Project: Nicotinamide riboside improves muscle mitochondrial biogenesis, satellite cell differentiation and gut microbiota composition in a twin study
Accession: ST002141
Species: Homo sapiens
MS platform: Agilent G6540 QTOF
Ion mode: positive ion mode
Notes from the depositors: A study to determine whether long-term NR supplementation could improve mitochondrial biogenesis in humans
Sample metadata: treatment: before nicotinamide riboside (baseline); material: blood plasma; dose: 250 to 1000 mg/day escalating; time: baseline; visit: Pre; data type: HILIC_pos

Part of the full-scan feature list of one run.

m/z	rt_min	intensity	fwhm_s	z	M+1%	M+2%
392.289	11.04	4.9e2	8	-	-	-
306.280	11.04	3.7e2	9	-	-	-
358.093	11.05	1.1e3	32	-	-	-
350.291	11.05	4.8e2	10	-	-	-
230.176	11.06	5.1e2	10	-	-	-
688.513	11.06	4.5e2	7	-	-	-
364.307	11.06	4.0e2	5	-	-	-
294.205	11.06	4.0e2	13	-	-	-
145.986	11.07	6.7e2	4	-	-	-
676.677	11.07	5.2e2	16	-	-	-
172.170	11.07	5.0e2	6	-	-	-
240.197	11.07	3.9e2	9	-	-	-
605.388	11.08	7.1e2	20	-	-	-
107.070	11.08	4.3e2	20	-	-	-
125.071	11.08	3.7e2	9	-	-	-
363.310	11.09	1.1e3	23	-	-	-
277.198	11.09	9.4e2	9	-	-	-
251.156	11.09	6.0e2	13	-	-	-
256.264	11.09	5.5e2	6	-	-	-
352.319	11.09	5.4e2	42	-	-	-
211.087	11.09	5.4e2	10	-	-	-
193.154	11.09	4.7e2	4	-	-	-
149.023	11.09	4.2e2	5	-	-	-
161.071	11.09	4.1e2	5	-	-	-
528.420	11.09	3.9e2	6	-	-	-
462.320	11.10	5.2e2	16	-	-	-
422.348	11.11	6.5e2	4	-	-	-
224.130	11.11	4.9e2	6	-	-	-
196.127	11.11	4.0e2	13	-	-	-
170.116	11.11	3.8e2	6	-	-	-
702.536	11.12	7.4e2	28	-	-	-
214.182	11.12	6.2e2	13	-	-	-
408.331	11.12	4.6e2	13	-	-	-
223.152	11.12	4.3e2	5	-	-	-
288.253	11.12	4.2e2	10	-	-	-
645.498	11.12	4.1e2	10	-	-	-
289.293	11.12	3.8e2	11	-	-	-
200.165	11.13	6.3e2	16	-	-	-
367.376	11.13	4.7e2	7	-	-	-
235.151	11.13	3.7e2	4	-	-	-
235.133	11.14	5.5e2	11	-	-	-
227.175	11.15	1.2e3	12	-	-	-
226.121	11.15	4.5e2	10	-	-	-
147.054	11.15	4.1e2	6	-	-	-
117.102	11.16	1.1e3	8	-	-	-
782.568	11.16	4.5e2	7	-	-	-
169.088	11.16	3.7e2	7	-	-	-
319.284	11.17	7.5e2	34	-	-	-
454.373	11.17	5.9e2	27	-	-	-
223.988	11.17	5.5e2	20	-	-	-
195.186	11.17	5.4e2	9	-	-	-
347.315	11.17	5.3e2	21	-	-	-
178.124	11.17	5.1e2	4	-	-	-
228.231	11.17	4.8e2	8	-	-	-
344.229	11.17	4.2e2	12	-	-	-
566.569	11.18	6.5e2	15	-	-	-
306.281	11.18	5.5e2	7	-	-	-
290.281	11.18	4.8e2	9	-	-	-
732.544	11.18	4.5e2	11	-	-	-
394.316	11.18	4.3e2	12	-	-	-
508.545	11.18	3.8e2	5	-	-	-
255.205	11.19	5.6e2	6	-	-	-
629.504	11.19	5.6e2	19	-	-	-
313.328	11.19	5.1e2	38	-	-	-
244.263	11.19	4.9e2	8	-	-	-
484.400	11.19	4.4e2	6	-	-	-
213.103	11.19	4.2e2	5	-	-	-
200.201	11.19	4.1e2	11	-	-	-
392.343	11.19	3.8e2	20	-	-	-
378.324	11.20	9.5e2	7	-	-	-
290.285	11.20	4.6e2	6	-	-	-
396.357	11.20	4.3e2	15	-	-	-
211.169	11.20	3.8e2	5	-	-	-
229.196	11.21	1.0e3	9	-	-	-
665.460	11.21	8.9e2	15	-	-	-
334.307	11.21	8.5e2	27	-	-	-
208.171	11.21	7.8e2	4	-	-	-
157.170	11.21	3.8e2	4	-	-	-
283.175	11.22	6.7e2	6	-	-	-
225.196	11.22	5.8e2	4	-	-	-
300.204	11.22	5.4e2	9	-	-	-
198.184	11.22	4.9e2	12	-	-	-
306.276	11.22	4.7e2	6	-	-	-
288.251	11.22	4.4e2	10	-	-	-
165.111	11.22	4.1e2	10	-	-	-
227.173	11.23	1.3e3	6	-	-	-
410.351	11.23	5.6e2	9	-	-	-
230.176	11.23	5.3e2	9	-	-	-
344.225	11.23	5.1e2	9	-	-	-
760.581	11.23	4.5e2	23	-	-	-
572.460	11.23	4.3e2	13	-	-	-
703.537	11.23	4.2e2	15	-	-	-
334.310	11.24	8.2e2	14	-	-	-
325.202	11.24	7.0e2	35	-	-	-
746.563	11.24	5.1e2	12	-	-	-
689.526	11.24	3.9e2	9	-	-	-
758.569	11.25	8.1e2	21	-	-	-
440.379	11.25	4.9e2	6	-	-	-
406.204	11.25	4.7e2	23	-	-	-
440.355	11.25	4.7e2	7	-	-	-
